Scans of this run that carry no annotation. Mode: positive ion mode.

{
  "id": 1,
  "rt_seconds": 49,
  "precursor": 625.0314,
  "MZ": [477.9861,540.0024,622.0246,623.0278],
  "intensity": [4,11,100,17]
}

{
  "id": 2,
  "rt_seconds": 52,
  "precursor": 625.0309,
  "MZ": [477.9865,540.0026,558.0125,622.0247,623.0275],
  "intensity": [5,12,4,100,18]
}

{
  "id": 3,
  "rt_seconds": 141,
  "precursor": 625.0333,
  "MZ": [477.9861,540.0026,622.0251,623.0278],
  "intensity": [4,11,100,17]
}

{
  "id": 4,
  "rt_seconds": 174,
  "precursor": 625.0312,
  "MZ": [477.9862,540.0027,558.0123,622.0248,623.0279],
  "intensity": [5,12,4,100,17]
}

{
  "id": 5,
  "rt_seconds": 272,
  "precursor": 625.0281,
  "MZ": [477.9858,540.0019,622.0251,623.0278],
  "intensity": [4,11,100,18]
}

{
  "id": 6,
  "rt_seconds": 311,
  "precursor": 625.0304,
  "MZ": [477.9863,540.0029,558.0140,622.0253,623.0280],
  "intensity": [5,11,4,100,18]
}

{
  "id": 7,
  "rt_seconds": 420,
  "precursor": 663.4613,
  "MZ": [622.0233,663.4618],
  "intensity": [5,100]
}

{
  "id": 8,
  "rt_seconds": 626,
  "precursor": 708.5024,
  "MZ": [439.2020,440.2058,495.2629,496.2667,551.3261,552.3312,553.3336,607.3908,608.3886,663.4514,664.4537,665.4536],
  "intensity": [15,5,86,26,97,30,6,100,39,86,58,11]
}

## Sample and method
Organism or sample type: Homo sapiens
MS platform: impact
Clinical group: inflammatory bowel disease
Material: intestinal biopsy
Tags: IBD, Biopsy, GNPS, metabolomics
MassIVE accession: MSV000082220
